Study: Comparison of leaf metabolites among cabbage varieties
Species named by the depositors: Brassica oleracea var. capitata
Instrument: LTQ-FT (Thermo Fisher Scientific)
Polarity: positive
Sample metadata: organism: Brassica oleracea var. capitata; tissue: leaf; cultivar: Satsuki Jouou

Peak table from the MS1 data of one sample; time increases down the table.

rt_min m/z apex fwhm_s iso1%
0.11 312.998 2.6e4 28 -
0.11 311.999 1.2e4 5 -
0.16 269.947 7.8e3 14 -
0.26 236.184 2.1e4 7 -
0.34 1233.556 6.5e3 8 -
0.34 1118.693 6.0e3 11 -
0.37 810.339 2.4e4 10 83
0.37 311.999 1.2e4 7 -
0.37 819.920 6.8e3 12 -
0.42 1279.558 6.5e3 17 -
0.45 269.948 1.3e4 18 -
0.45 1080.889 1.3e4 19 -
0.45 1217.474 6.1e3 29 -
0.45 625.254 4.5e3 26 -
0.49 811.376 4.8e4 10 -
0.49 540.613 4.5e4 14 87
0.49 834.410 2.3e4 14 45
0.49 1101.617 2.2e4 12 47
0.49 1080.554 1.6e4 10 -
0.49 1495.831 1.4e4 15 -
0.49 609.232 1.2e4 10 -
0.49 265.948 1.1e4 9 -
0.49 818.396 1.0e4 21 -
0.49 818.371 1.0e4 12 -
0.49 570.324 1.0e4 26 -
0.49 265.952 1.0e4 19 -
0.49 376.028 9.9e3 12 -
0.49 378.025 8.2e3 12 -
0.49 834.391 8.1e3 10 -
0.49 611.301 6.1e3 14 -
0.49 611.263 5.8e3 12 -
0.49 1123.436 5.1e3 10 -
0.51 308.977 6.2e3 15 -
0.57 236.182 9.4e3 28 -
0.57 1119.645 5.8e3 14 -
0.68 235.179 3.7e4 7 -
0.68 540.945 2.7e4 9 -
0.72 1115.060 4.7e4 7 32
0.72 1360.769 4.6e4 7 198
0.72 380.033 4.5e4 7 -
0.72 641.272 4.1e4 7 -
0.72 607.266 4.0e4 9 64
0.72 834.411 3.4e4 7 78
0.72 307.989 3.2e4 7 -
0.72 308.007 3.1e4 7 -
0.72 1115.561 2.9e4 9 -
0.72 313.992 2.2e4 7 -
0.72 657.267 2.1e4 7 -
0.72 579.272 2.0e4 9 -
0.72 1217.522 1.8e4 11 55
0.72 1361.219 1.6e4 12 49
0.72 829.394 1.3e4 9 63
0.72 608.266 1.2e4 7 -
0.72 843.456 9.6e3 46 -
0.72 1118.693 9.6e3 11 -
0.72 1080.224 8.6e3 11 -
0.72 818.899 7.3e3 11 -
0.72 378.028 6.6e3 12 -
0.72 1103.642 6.5e3 12 -
0.72 810.979 5.9e3 7 -
0.72 1125.656 5.9e3 22 -
0.72 1114.522 5.3e3 11 183
0.72 1104.678 4.8e3 14 -
0.80 1123.720 1.7e4 24 -
0.83 307.989 7.3e3 7 -
1.02 1141.661 4.5e3 34 -
1.05 307.989 5.7e3 13 -
1.18 267.952 1.5e4 13 -
1.21 540.612 3.4e4 6 -
1.21 311.992 3.2e4 8 -
1.21 1101.620 2.4e4 13 -
1.21 380.032 2.1e4 19 -
1.21 818.397 1.8e4 9 -
1.21 1495.849 1.3e4 14 -
1.21 1080.555 1.3e4 12 -
1.21 818.370 9.9e3 12 -
1.21 269.948 9.8e3 22 -
1.21 310.994 8.1e3 12 -
1.21 267.946 7.9e3 8 -
1.21 1103.620 6.8e3 8 -
1.21 309.986 6.1e3 14 -
1.29 611.263 8.1e3 16 -
1.39 307.988 8.1e3 12 -
1.41 235.183 4.9e4 7 -
1.41 1118.725 4.4e4 22 -
1.41 1360.764 4.1e4 21 189
1.41 380.032 3.8e4 19 -
1.41 1114.555 3.5e4 22 83
1.41 834.409 2.6e4 17 97
1.41 1123.719 2.0e4 59 -
1.41 309.986 1.9e4 7 -
1.41 1080.889 1.5e4 19 -
1.41 1120.732 1.2e4 14 -
1.41 1217.520 1.0e4 22 -
1.41 1220.571 6.7e3 22 -
1.41 235.174 6.3e3 27 -
1.44 312.998 4.8e4 6 -
1.44 235.176 3.7e4 15 23
1.44 641.271 3.6e4 15 35
1.44 311.992 3.4e4 15 -
1.44 1080.555 1.9e4 9 -
1.44 313.992 1.9e4 18 -
1.44 570.326 1.8e4 13 113
1.44 269.948 1.8e4 15 -
1.44 311.988 1.8e4 15 -
1.44 1102.636 1.8e4 22 49
1.44 579.271 1.4e4 17 -
1.44 608.275 1.4e4 19 -
1.44 818.371 1.3e4 15 72
1.44 1081.222 1.1e4 29 -
1.44 1369.258 1.1e4 19 -
1.44 1115.025 8.6e3 12 -
1.44 613.275 7.0e3 21 -
1.44 1218.472 6.6e3 9 -
1.49 1115.056 4.2e4 17 31
1.49 818.398 1.9e4 13 85
1.49 235.178 1.1e4 18 -
1.49 1116.558 9.8e3 10 -
1.49 265.948 7.7e3 15 -
1.51 1101.618 2.3e4 10 -
1.51 236.182 1.3e4 12 -
1.51 265.952 1.1e4 27 -
1.54 609.229 1.5e4 15 -
1.54 657.266 1.0e4 19 -
1.54 611.301 8.5e3 19 -
1.56 310.998 1.2e4 16 -
1.56 611.276 8.5e3 12 -
1.56 378.025 7.4e3 19 -
1.56 306.980 6.4e3 9 -
1.56 1114.983 4.6e3 26 -
1.61 534.937 1.4e4 9 -
1.61 829.893 7.3e3 9 -
1.61 376.030 5.4e3 10 -
1.61 311.982 4.8e3 7 -
1.66 267.952 3.7e4 12 -
1.69 269.948 7.9e3 8 -
1.77 307.994 5.0e4 15 -
1.77 311.988 1.4e4 15 -
1.77 818.396 1.1e4 20 77
1.77 1102.617 9.5e3 12 -
1.77 1495.844 7.7e3 41 -
1.77 822.410 7.6e3 14 -
1.77 1233.550 6.6e3 13 -
1.77 265.949 6.2e3 13 -
1.77 834.867 5.7e3 6 -
1.77 1125.545 5.5e3 30 -
1.77 378.025 5.2e3 17 -
1.79 311.992 1.3e4 13 -
1.86 265.954 4.9e4 10 -
1.86 308.997 6.2e3 36 -
1.86 611.266 5.9e3 24 -
1.89 267.951 4.6e4 17 -
1.89 609.238 3.7e4 8 -
1.89 540.612 3.6e4 8 88
1.89 810.339 3.0e4 6 82
1.89 312.998 2.4e4 8 -
1.89 812.422 2.2e4 12 -
1.89 811.441 1.8e4 6 -
1.89 269.948 1.2e4 12 -
1.89 309.986 9.8e3 9 -
1.91 1124.614 1.2e4 12 -
1.91 819.919 5.4e3 13 -
1.91 821.390 4.7e3 32 -
1.99 313.991 6.5e3 16 -
2.10 376.032 5.6e3 24 31
2.15 609.226 4.8e3 19 -
2.18 265.954 3.7e4 9 -
2.18 310.002 3.7e4 7 -
2.18 540.613 2.6e4 13 -
2.18 834.912 1.1e4 13 -
2.18 379.039 1.0e4 21 -
2.18 309.986 9.1e3 11 -
2.18 1217.521 6.3e3 11 -
2.18 310.006 5.8e3 13 -
2.18 1360.715 4.9e3 9 -
2.18 835.413 4.9e3 13 -
2.21 1118.693 7.9e3 16 -
2.28 818.415 4.7e4 16 34
2.28 810.437 4.1e4 13 75
2.28 609.238 3.5e4 24 -
2.28 810.339 2.6e4 13 78
2.28 1360.765 2.4e4 16 -
2.28 1362.267 2.3e4 8 -
2.28 312.998 2.3e4 20 -
2.28 308.006 2.3e4 15 -
2.28 540.948 2.2e4 13 -
2.28 810.455 1.9e4 13 94
2.28 812.423 1.8e4 13 -
2.28 307.989 1.4e4 13 -
2.28 609.230 1.2e4 8 -
2.28 269.948 1.1e4 13 -
2.28 570.326 1.0e4 14 -
2.28 1080.221 5.4e3 18 -
2.28 1103.638 5.3e3 15 -
2.28 1114.524 4.9e3 14 99
2.28 1254.541 4.8e3 14 -
2.39 309.004 2.4e4 9 -
2.53 610.273 9.6e3 13 -
2.62 307.989 7.3e3 9 -
2.67 267.951 2.7e4 27 -
2.67 1362.768 6.7e3 18 -
2.77 1361.262 4.9e4 8 91
2.77 610.259 4.8e4 10 -
2.77 1115.054 4.7e4 6 -
2.77 609.238 4.5e4 6 20
2.77 235.176 2.6e4 22 25
2.77 641.271 2.6e4 6 -
2.77 612.289 1.9e4 10 -
2.77 834.409 1.9e4 10 79
2.77 610.306 1.8e4 8 -
2.77 311.988 1.7e4 10 -
2.77 307.989 1.7e4 6 -
2.77 1101.770 1.5e4 8 -
2.77 1495.827 1.3e4 11 -
2.77 579.270 1.3e4 10 -
2.77 829.390 1.3e4 13 78
2.77 657.266 1.3e4 8 -
2.77 313.992 1.2e4 14 -
2.77 265.949 9.9e3 8 -
2.77 378.025 7.5e3 23 -
2.77 613.276 7.4e3 9 -
2.77 1123.053 6.7e3 10 -
2.77 818.897 6.7e3 11 -
2.77 1123.532 6.6e3 19 -
2.77 1220.563 6.6e3 13 -
2.77 811.942 6.3e3 14 -
2.77 267.945 6.0e3 17 -
2.77 821.893 5.0e3 9 -
2.77 819.363 4.7e3 13 -
2.82 235.179 4.0e4 18 16
2.82 376.034 1.1e4 24 -
2.82 1080.222 7.3e3 11 292
2.82 382.029 6.4e3 10 -
2.82 1126.545 5.9e3 11 -
3.01 378.029 5.9e3 20 -
3.04 818.396 5.8e3 9 -
3.07 265.954 2.2e4 9 24
3.12 1361.766 4.7e4 8 26
3.12 609.238 4.7e4 8 -
3.12 834.409 2.4e4 8 79
3.12 269.948 1.8e4 8 -
3.12 1123.718 1.8e4 30 -
3.12 609.229 1.8e4 8 -
3.12 1102.637 1.7e4 6 -
3.12 579.271 1.3e4 8 -
3.12 657.266 1.3e4 9 -
3.12 608.275 1.3e4 8 -
3.12 1081.224 1.3e4 15 -
3.12 1120.731 1.2e4 11 -
3.12 309.986 1.2e4 6 -
3.12 642.275 9.4e3 11 -
3.12 235.186 9.3e3 8 -
3.12 1101.556 9.0e3 8 -
3.12 1217.518 8.3e3 6 -
3.12 812.403 8.1e3 20 -
3.12 818.870 8.0e3 8 -
3.12 1102.774 7.9e3 11 -
3.12 611.263 7.1e3 35 -
3.12 626.345 7.1e3 8 -
3.12 308.977 6.4e3 15 -
3.12 1118.650 6.3e3 11 -
3.12 1217.605 5.4e3 6 72
3.12 1335.827 5.0e3 6 -
3.12 1123.796 4.6e3 22 -
3.23 1102.619 8.2e3 53 -
3.31 609.238 3.2e4 8 -
3.31 380.032 2.3e4 9 23
3.31 1360.765 2.2e4 9 205
3.31 810.339 2.1e4 8 106
3.31 312.998 1.9e4 9 -
3.31 311.999 1.0e4 11 -
3.31 313.992 9.6e3 9 -
3.31 309.986 9.3e3 19 -
3.31 611.279 7.7e3 20 -
3.34 818.916 5.1e4 8 -
3.34 811.400 4.2e4 8 -
3.34 540.613 2.4e4 11 128
3.34 819.418 2.1e4 8 -
3.34 311.992 2.0e4 8 -
3.34 818.398 1.6e4 9 -
3.34 834.913 1.5e4 19 -
3.34 579.270 9.7e3 13 -
3.34 818.369 9.0e3 8 -
3.34 1080.222 8.1e3 20 132
3.34 1115.524 6.0e3 13 -
3.34 236.180 5.6e3 27 -
3.53 311.001 5.1e4 17 -
3.53 1101.672 3.6e4 17 -
3.53 609.238 2.7e4 10 -
3.53 235.183 2.3e4 11 -
3.53 810.338 1.8e4 20 -
3.53 540.948 1.6e4 8 -
3.53 312.998 1.6e4 20 -
3.53 311.999 9.3e3 10 -
3.55 1124.722 1.2e4 96 -
3.69 1123.718 1.8e4 39 -
3.75 236.184 3.1e4 18 -
3.85 1360.761 3.1e4 13 190
3.85 641.272 2.9e4 9 -
3.85 380.032 2.5e4 33 -
3.85 821.408 2.1e4 14 -
3.85 834.410 2.0e4 9 60
3.85 541.282 1.8e4 13 -
3.85 1080.893 1.8e4 9 -
3.85 376.034 1.7e4 13 -
3.85 570.827 1.3e4 14 -
3.85 829.393 1.1e4 8 -
3.85 818.368 1.1e4 8 96
3.85 608.275 1.1e4 9 -
3.85 1495.839 1.0e4 14 -
3.85 579.271 9.2e3 13 -
3.85 1279.564 8.0e3 8 -
3.85 1103.634 6.1e3 14 -
3.85 1118.652 5.7e3 24 -
3.85 1114.481 5.7e3 18 -
3.85 308.977 4.7e3 14 -
3.87 609.238 4.5e4 7 18
3.87 1114.556 2.1e4 14 169
3.87 269.948 1.2e4 11 -
3.87 309.986 1.1e4 7 -
3.87 1123.534 7.0e3 37 -
3.87 1115.024 5.4e3 31 -
3.96 1101.619 9.2e3 24 -
3.96 378.030 7.8e3 24 -
3.96 822.411 5.0e3 20 -
4.03 1124.604 1.1e4 20 -
4.18 540.947 1.8e4 11 -
4.18 1081.224 4.9e3 37 -
4.18 309.986 4.4e3 8 -
4.28 609.230 8.0e3 16 -
4.33 810.438 4.4e4 16 86
4.33 1123.650 2.8e4 15 -
4.33 269.948 1.4e4 15 -
4.33 626.280 9.6e3 21 -
4.33 570.327 9.5e3 13 -
4.33 309.986 8.6e3 8 -
4.33 818.399 6.9e3 22 -
4.33 609.222 6.9e3 15 -
4.33 609.217 5.7e3 19 -
4.33 609.208 4.9e3 13 -
4.33 1102.617 4.9e3 16 66
4.36 818.416 5.0e4 19 81
4.36 265.954 4.8e4 9 9
4.36 236.184 4.3e4 32 -
4.36 540.614 4.2e4 8 -
4.36 609.238 3.6e4 24 23
4.36 380.033 2.4e4 15 18
4.36 1123.720 1.7e4 82 -
4.36 307.989 1.3e4 19 -
4.36 834.913 1.2e4 17 53
4.36 1101.556 5.0e3 25 79
4.39 1360.764 2.2e4 21 165
4.39 1080.556 8.8e3 21 -
4.39 309.986 8.8e3 6 -
4.39 541.282 8.3e3 11 -
4.39 608.276 7.6e3 13 -
4.39 810.477 6.9e3 17 71
4.39 308.977 6.8e3 12 -
4.39 818.872 5.1e3 21 -
4.39 1220.572 4.7e3 27 -
4.46 309.004 2.4e4 7 19
4.58 236.184 3.7e4 5 -
4.58 311.992 7.9e3 17 -
4.64 311.002 4.4e4 10 -
4.64 310.002 2.6e4 8 -
4.64 235.183 2.2e4 8 -
4.69 610.274 1.5e4 12 -
4.81 540.947 4.9e4 15 -
4.81 810.436 4.3e4 7 42
4.81 609.238 3.9e4 7 -
4.81 810.340 3.0e4 7 79
4.81 380.032 2.8e4 15 -
4.81 1114.554 2.7e4 15 -
4.81 810.455 2.3e4 7 90
4.81 377.041 1.6e4 13 39
4.81 307.989 1.6e4 7 -
4.81 1124.610 1.3e4 134 -
4.81 1120.728 1.3e4 7 -
4.81 313.992 1.1e4 7 -
4.81 309.986 9.8e3 18 -
4.81 223.470 5.0e3 16 -
4.81 1280.560 4.9e3 7 -
4.81 1102.557 4.6e3 7 -
4.83 625.276 5.1e4 15 -
4.83 818.916 4.6e4 7 22
4.83 308.006 3.1e4 13 -
4.83 1362.266 2.7e4 11 -
4.83 812.422 2.3e4 5 -
4.83 1101.632 2.2e4 33 59
4.83 834.409 2.1e4 5 -
4.83 579.271 1.5e4 13 -
4.83 269.948 1.5e4 7 -
4.83 1101.770 1.1e4 13 -
4.83 308.977 9.3e3 11 -
4.83 609.229 8.5e3 16 -
4.83 378.025 7.6e3 29 -
4.83 312.000 6.3e3 13 -
4.83 378.028 4.6e3 10 -
4.83 382.029 4.5e3 25 -
4.94 810.939 5.2e4 8 -
